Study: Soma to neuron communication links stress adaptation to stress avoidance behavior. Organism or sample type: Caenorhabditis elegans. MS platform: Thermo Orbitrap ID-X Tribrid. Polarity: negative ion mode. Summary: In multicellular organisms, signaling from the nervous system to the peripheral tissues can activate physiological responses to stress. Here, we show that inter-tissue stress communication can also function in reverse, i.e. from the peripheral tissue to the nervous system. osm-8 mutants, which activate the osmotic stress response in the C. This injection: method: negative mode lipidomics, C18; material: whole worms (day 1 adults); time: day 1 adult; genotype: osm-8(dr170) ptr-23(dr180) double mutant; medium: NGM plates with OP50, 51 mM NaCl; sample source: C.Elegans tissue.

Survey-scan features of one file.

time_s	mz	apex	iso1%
913	780.5541	2.4e5	58
913	691.5646	1.8e5	-
913	797.6120	1.1e5	-
913	393.2126	6.6e4	-
913	509.2601	5.9e4	-
914	637.5046	3.4e5	48
914	681.5668	3.3e5	44
914	535.2759	1.3e5	-
914	503.2496	1.1e5	-
914	815.5431	1.1e5	-
914	801.6451	9.3e4	-
914	677.5294	8.0e4	-
914	802.5960	7.5e4	-
914	573.3279	7.4e4	-
914	575.3435	6.3e4	-
914	549.2553	4.8e4	-
914	543.3173	4.5e4	-
914	603.3021	4.5e4	-
914	469.2439	4.4e4	-
916	764.5588	2.5e5	69
916	814.5958	2.3e5	62
916	838.5566	2.2e5	58
916	427.2334	8.4e4	-
916	299.2226	8.4e4	-
916	353.1966	7.4e4	-
916	429.1763	7.1e4	-
916	577.2863	6.0e4	-
916	467.3738	5.5e4	-
916	605.3177	5.5e4	-
916	559.3485	5.2e4	-
916	415.3062	5.0e4	-
916	823.6097	4.7e4	-
916	290.1325	4.5e4	-
916	389.2541	4.4e4	-
916	471.2960	4.2e4	-
917	413.3269	8.1e4	-
917	383.1707	8.0e4	-
917	273.1707	7.6e4	-
917	471.3324	6.9e4	-
917	334.1588	6.8e4	-
917	543.2808	6.3e4	-
917	257.2396	5.4e4	-
917	563.3071	5.2e4	-
917	281.1030	5.2e4	-
917	633.5093	4.9e4	-
919	929.6562	3.0e5	76
919	820.6065	2.5e5	47
919	833.6112	1.7e5	-
919	806.5909	1.1e5	-
919	1489.1039	1.1e5	-
919	383.3163	6.0e4	-
919	589.3228	5.7e4	-
919	573.2915	5.6e4	-
919	499.3272	5.6e4	-
919	404.2369	5.2e4	-
919	467.3375	5.2e4	-
919	427.2698	5.1e4	-
919	294.1791	4.7e4	-
919	551.3069	4.5e4	-
919	270.2155	4.5e4	-
919	497.3844	4.3e4	-
919	411.2748	4.3e4	-
920	405.2490	5.8e4	-
920	455.3739	5.8e4	-
920	409.3319	5.3e4	-
920	402.2211	5.3e4	-
920	469.3531	5.3e4	-
920	427.3425	4.9e4	-
922	859.6500	2.0e5	-
922	812.5415	1.3e5	-
922	908.6373	1.3e5	-
922	850.6287	1.3e5	-
922	416.2368	5.7e4	-
922	473.2025	5.5e4	-
922	439.3062	4.4e4	-
923	887.6817	2.9e5	52
923	713.5357	2.6e5	-
923	928.6249	1.4e5	81
923	591.3021	6.2e4	-
923	376.2055	6.2e4	-
923	395.3164	5.1e4	-
925	523.5092	2.5e5	48
925	624.5571	1.9e5	-
925	772.5844	1.1e5	-
925	784.5463	1.0e5	-
925	545.2966	7.0e4	-
925	690.4947	6.2e4	-
925	559.2757	6.1e4	-
925	515.3223	5.2e4	-
925	899.6954	4.7e4	-
926	715.5753	3.4e5	43
926	477.3922	1.2e5	-
926	738.5433	1.0e5	-
926	441.3219	7.1e4	-
926	353.1603	6.3e4	-
926	411.2385	4.6e4	-
926	575.2707	4.3e4	-
928	768.5542	3.4e5	42
928	789.5394	1.0e5	-
928	437.2390	6.6e4	-
